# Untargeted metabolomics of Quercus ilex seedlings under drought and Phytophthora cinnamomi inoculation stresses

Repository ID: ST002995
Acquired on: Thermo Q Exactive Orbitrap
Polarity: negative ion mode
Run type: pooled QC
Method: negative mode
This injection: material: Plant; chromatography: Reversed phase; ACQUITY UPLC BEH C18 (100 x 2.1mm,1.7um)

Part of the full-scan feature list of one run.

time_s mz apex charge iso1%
32 254.052 1.1e7 1 15
32 429.124 8.3e6 - -
32 355.124 7.0e6 - -
32 503.162 6.1e6 - -
32 85.029 5.4e6 - -
33 191.056 3.8e9 1 8
33 383.119 1.9e9 1 15
33 391.105 5.5e8 1 16
33 289.033 2.3e8 1 7
33 179.056 1.8e8 1 6
33 390.109 1.4e8 - -
33 205.035 7.3e7 1 8
33 481.062 3.7e7 1 22
33 105.019 1.2e7 - -
33 409.115 9.6e6 1 19
33 147.030 8.2e6 - -
33 397.098 7.8e6 1 15
33 335.079 7.4e6 - -
33 305.069 7.2e6 - -
33 110.976 6.2e6 - -
33 207.015 5.4e6 - -
33 454.120 5.3e6 - -
34 349.093 1.1e7 1 15
34 71.014 8.9e6 - -
34 177.040 8.8e6 1 10
34 341.108 7.1e6 - -
34 165.077 6.7e6 - -
34 163.025 6.3e6 - -
34 333.063 8.8e7 1 13
34 317.064 5.1e7 1 10
34 149.045 2.5e7 1 7
34 332.067 2.3e7 - -
34 173.009 1.8e7 1 8
34 203.020 1.3e7 - -
34 135.030 1.0e7 - -
34 325.077 9.5e6 1 21
34 87.009 5.7e6 - -
35 133.014 5.2e8 1 5
35 289.024 7.2e7 1 8
35 115.004 3.9e7 1 5
35 305.049 1.0e7 1 15
35 98.956 1.0e7 - -
36 125.001 2.2e7 1 3
36 290.981 1.2e7 1 11
36 116.928 5.8e6 - -
36 448.031 5.2e6 1 36
36 191.020 2.7e8 - -
36 111.009 9.7e6 1 5
37 96.969 3.6e7 - -
40 275.022 1.7e7 1 8
40 331.947 7.4e6 1 14
41 112.985 5.2e8 1 2
41 321.082 6.0e6 - -
41 173.045 5.7e6 1 8
43 96.969 5.6e7 - -
43 226.978 1.4e7 1 5
43 219.051 8.9e6 1 10
43 281.088 7.0e6 1 14
43 78.959 5.3e6 - -
46 343.124 6.6e6 1 13
48 89.024 1.1e7 - -
49 96.970 6.1e7 - -
49 113.989 6.6e6 - -
51 128.035 3.6e7 - -
51 203.020 6.0e6 1 9
53 192.023 1.7e7 1 22
53 481.062 2.1e7 1 23
54 251.077 1.3e7 1 11
56 128.035 8.5e7 1 5
56 226.012 7.0e6 1 6
56 126.936 6.8e6 1 3
61 117.019 6.1e7 1 5
62 112.985 2.7e8 1 2
64 532.049 1.3e7 2 46
65 253.093 7.4e6 1 9
65 331.067 6.2e6 1 13
68 283.007 1.1e7 1 10
72 550.031 2.2e7 2 55
74 169.014 9.9e7 1 8
74 125.024 5.2e6 - -
77 133.050 7.8e6 1 5
79 686.065 2.7e7 2 64
79 735.053 5.5e6 2 71
82 112.985 2.5e8 - -
83 78.959 5.2e6 - -
84 647.204 7.5e6 1 27
84 96.969 6.5e7 - -
88 112.985 2.7e8 - -
88 116.928 1.2e7 - -
91 343.067 2.0e7 1 15
95 112.985 2.6e8 - -
95 96.970 6.2e7 - -
96 78.959 5.7e6 - -
99 96.969 6.3e7 - -
101 78.959 5.7e6 - -
104 96.969 6.9e7 - -
104 194.946 1.0e7 - -
104 164.957 8.6e6 - -
105 112.985 2.8e8 - -
105 78.959 6.0e6 - -
110 78.959 5.8e6 - -
111 96.969 6.9e7 - -
111 116.928 1.5e7 - -
115 78.959 5.7e6 - -
119 96.969 6.3e7 - -
119 116.928 1.5e7 - -
120 466.028 8.4e6 2 46
126 112.985 2.3e8 - -
126 116.928 1.4e7 - -
131 116.928 1.4e7 - -
136 116.928 1.3e7 - -
136 78.959 5.2e6 - -
146 112.985 2.7e8 - -
146 96.969 6.5e7 - -
146 78.959 5.9e6 - -
147 116.928 1.5e7 - -
157 96.969 6.0e7 - -
157 112.985 2.8e8 - -
157 116.928 1.4e7 - -
159 235.926 6.8e6 - -
163 112.985 2.9e8 1 2
163 91.004 6.4e6 1 3
168 112.985 2.8e8 - -
168 343.067 1.6e7 1 16
171 116.928 1.3e7 - -
172 96.969 4.3e7 - -
173 153.019 6.2e6 1 9
175 865.198 9.6e6 1 50
175 527.065 2.4e7 2 55
177 305.066 9.3e7 1 15
177 403.043 1.3e7 1 16
177 419.059 8.1e6 1 20
177 303.051 7.2e6 1 15
180 421.135 1.6e7 1 18
181 593.130 3.5e7 1 33
182 295.103 9.0e6 1 12
183 112.985 3.0e8 - -
185 536.070 1.5e7 2 53
187 325.056 2.2e7 1 15
188 112.985 2.6e8 - -
188 96.969 4.4e7 1 0
190 451.146 1.7e7 1 20
190 746.094 6.1e6 2 80
192 147.066 6.4e6 1 7
193 527.064 6.1e6 2 49
195 686.065 1.3e7 2 73
195 301.056 1.7e7 1 13
197 96.969 4.3e7 - -
199 153.056 1.4e7 1 8
201 112.985 2.6e8 - -
201 96.969 4.2e7 - -
201 116.928 1.0e7 - -
206 783.068 1.4e7 1 39
206 391.031 8.4e6 2 38
208 96.970 3.2e7 - -
209 112.985 2.6e8 - -
209 117.056 7.9e6 1 5
209 469.005 6.3e6 1 27
210 435.093 1.5e7 1 22
210 405.049 5.7e6 1 17
211 463.088 1.7e7 1 23
211 751.151 1.5e7 1 39
212 633.073 6.1e6 1 29
213 602.063 1.6e8 2 62
213 651.051 1.0e7 2 63
213 613.053 7.0e6 2 57
217 593.130 6.9e6 1 31
224 675.111 1.5e7 1 33
224 153.019 1.0e7 1 7
225 577.135 2.7e8 1 32
227 865.198 3.1e7 1 49
228 603.069 1.8e7 2 59
228 447.114 1.6e7 1 20
228 137.024 8.0e6 1 8
229 285.062 4.8e7 1 13
229 720.159 5.8e6 2 80
233 161.082 1.1e7 1 7
234 112.985 2.2e8 - -
234 602.063 5.4e7 2 59
234 865.198 1.3e7 1 47
235 591.114 5.4e6 1 36
236 576.127 9.5e6 2 68
236 96.969 2.8e7 - -
236 300.109 5.4e6 1 14
240 325.048 6.3e7 1 16
240 352.067 9.6e6 1 18
240 869.230 5.9e6 1 44
240 289.072 1.6e9 1 16
240 579.151 5.4e8 1 33
240 387.049 1.2e8 1 16
240 403.064 1.0e8 1 19
240 335.077 8.5e7 1 17
240 116.928 2.0e7 - -
240 577.135 1.8e7 1 29
240 137.024 1.6e7 1 9
240 245.082 6.7e6 1 12
241 287.056 2.3e7 1 16
241 357.059 2.1e7 1 18
241 151.040 8.0e6 1 9
242 627.171 1.7e7 1 33
243 112.985 2.5e8 - -
243 337.093 6.6e7 1 18
244 329.088 6.9e6 1 15
245 561.140 1.0e7 1 33
246 112.985 2.3e8 - -
247 405.050 1.4e7 1 16
248 593.130 7.7e6 1 34
250 576.127 1.1e7 2 63
252 577.135 3.7e7 1 31
253 401.109 2.4e7 1 17
253 323.135 1.7e7 1 14
254 483.114 1.4e7 1 23
255 603.070 5.6e6 2 58
255 112.985 2.5e8 - -
255 865.198 1.3e7 1 51
255 348.130 7.3e6 1 15
256 188.035 1.5e7 1 11
258 417.104 2.2e7 1 18
258 369.082 6.5e6 1 14
259 285.134 6.2e6 1 14
259 729.146 2.3e7 1 43
259 453.104 2.1e7 1 22
259 395.192 1.4e7 1 18
259 285.061 6.5e6 1 14
262 443.192 2.2e7 1 23
264 437.109 3.0e7 1 22
264 179.035 6.4e6 1 8
264 112.985 2.5e8 - -
265 729.145 5.5e6 1 39
266 527.064 1.4e7 2 58
268 291.015 3.2e7 1 14
268 347.077 5.2e6 1 18
271 577.135 1.1e8 1 32
271 675.111 9.5e6 1 35
272 425.167 3.0e7 1 19
272 346.114 1.6e7 1 15
273 401.088 1.3e7 1 21
274 541.193 8.9e6 1 25
274 112.985 2.5e8 - -
274 305.070 4.3e7 1 12
274 371.135 3.8e7 1 19
275 293.124 4.2e7 1 12
275 161.082 3.6e7 1 8
276 96.969 2.5e7 - -
276 531.193 8.7e6 1 24
277 289.072 3.4e7 1 16
277 385.114 1.9e7 1 19
278 112.985 2.7e8 - -
278 437.109 1.9e7 1 23
280 469.005 1.7e7 1 23
281 449.109 2.0e7 1 22
281 293.124 1.8e7 1 14
281 861.089 6.7e6 2 86
282 501.183 1.5e7 1 22
282 397.135 9.0e6 1 17
282 382.114 6.9e6 1 18
283 425.166 2.2e7 1 19
283 463.182 5.5e6 1 25
283 371.098 5.5e6 1 17
283 451.219 3.8e7 1 22
283 785.084 1.5e7 2 67
284 323.135 2.7e7 1 14
284 285.134 6.8e6 1 14
286 179.071 2.6e7 1 10
286 261.134 7.7e6 1 14
287 936.087 5.2e6 2 89
288 112.985 2.6e8 - -
288 513.172 9.7e6 1 24
288 337.093 8.5e6 1 19
288 401.145 8.2e6 1 19
288 209.082 7.2e6 1 12
291 937.095 3.1e7 2 93
292 112.985 2.5e8 - -
292 327.108 4.2e7 1 16
292 397.135 7.9e6 1 17
292 515.197 7.2e6 1 21
297 96.969 2.9e7 - -
297 541.192 9.5e6 1 26
297 116.928 7.1e6 - -
297 131.071 1.1e8 1 7
297 199.059 6.4e6 1 8
297 443.155 5.3e6 1 19
299 181.087 2.2e7 1 11
299 287.067 6.6e6 1 16
300 493.193 7.0e6 1 22
301 463.052 4.2e7 1 21
301 631.094 8.7e6 1 31
302 112.985 3.0e8 - -
302 431.192 2.4e8 1 22
302 499.180 3.3e7 1 23
302 201.113 2.0e7 1 11
302 483.164 1.9e7 1 20
302 421.163 1.2e7 1 23
302 517.265 8.5e6 1 27
302 261.134 6.8e6 - -
302 391.103 5.4e6 1 20
302 91.004 5.4e6 1 4
303 451.124 6.8e6 1 22
304 366.119 7.2e6 1 18
304 239.092 6.2e6 - -
304 539.176 5.6e6 1 29
305 163.040 3.9e7 1 9
305 441.083 2.0e7 1 24
306 515.198 2.0e7 1 22
306 439.182 3.6e7 1 20
306 116.928 8.3e6 - -
307 371.098 5.4e7 1 19
307 443.156 9.8e6 1 23
308 431.192 9.0e7 1 22
308 499.180 1.8e7 1 24
308 433.208 7.1e6 1 23
308 483.163 6.7e6 1 22
309 112.985 2.9e8 - -
309 591.150 7.4e6 1 36
310 96.969 2.7e7 - -
310 225.113 8.9e6 1 12
310 116.928 8.9e6 - -
311 435.130 3.6e7 1 23
311 461.166 2.9e7 1 22
311 503.117 7.2e6 1 26
311 619.047 6.9e6 2 64
312 385.114 1.7e7 1 18
312 301.119 5.7e6 - -
312 206.082 5.4e6 1 14
313 112.985 2.9e8 - -
313 435.223 1.2e7 1 24
315 199.097 1.4e7 1 11
315 303.051 9.5e6 1 17
315 363.119 6.7e6 1 19
315 417.044 5.7e6 1 19
315 96.969 2.8e7 - -
315 377.181 6.5e6 1 20
316 165.055 1.1e7 1 10
316 513.172 1.1e7 1 23
318 203.129 1.5e7 1 10
318 163.040 1.0e7 1 8
319 186.113 6.9e6 1 10
320 201.113 9.3e6 1 10
320 387.091 8.2e6 1 14
320 175.025 6.6e6 1 5
320 479.083 2.5e7 1 23
320 537.197 1.5e7 1 29
320 245.093 1.2e7 1 13
320 591.133 7.4e6 1 28
321 433.208 3.9e7 1 22
321 477.140 1.4e7 1 25
321 501.195 1.3e7 1 24
323 431.192 1.9e7 1 21
324 112.985 3.5e8 1 2
324 269.139 2.0e8 1 15
324 96.969 3.0e7 - -
324 485.188 2.0e7 1 21
324 116.928 1.9e7 - -
324 337.127 1.0e7 1 15
324 597.218 7.4e6 1 31
324 164.957 6.5e6 - -
324 549.172 5.7e6 1 31
324 259.110 5.5e6 1 10
324 461.166 5.2e6 1 23
324 363.145 7.9e6 1 21
325 167.035 6.8e7 1 9
325 281.028 9.9e6 1 12
325 363.120 6.3e6 1 18
326 189.077 1.7e7 1 10
326 507.150 1.3e7 1 26
326 85.066 9.0e6 - -
326 257.064 8.2e6 1 9
326 113.061 7.3e6 - -
326 359.134 5.5e6 1 17
327 385.114 2.8e7 1 18
327 96.969 2.6e7 - -
327 375.166 1.0e7 1 18
329 597.218 2.3e7 1 32
329 433.208 1.8e7 1 23
329 551.212 9.0e6 1 31
329 203.129 7.9e6 1 10
329 501.195 6.4e6 1 22
329 439.182 1.0e7 1 22
330 615.099 9.4e7 1 31
330 565.229 3.7e7 1 33
330 611.234 1.3e7 1 33
330 729.091 9.1e6 1 28
330 523.202 6.3e6 1 26
331 509.223 8.7e6 1 25
332 375.166 1.2e7 1 18
333 248.960 1.8e7 1 4
333 463.182 5.4e6 1 18
333 96.969 2.5e7 - -
335 116.928 1.3e7 - -
336 433.041 8.9e7 1 21
336 537.218 1.1e7 1 24
336 867.089 7.9e6 1 43
337 112.985 3.1e8 - -
337 391.161 7.6e7 1 18
337 503.140 1.3e7 1 22
337 497.334 8.9e6 1 29
338 459.148 1.9e7 1 18
338 525.218 2.9e7 1 23
338 377.181 2.4e7 1 19
338 445.169 9.0e6 1 19
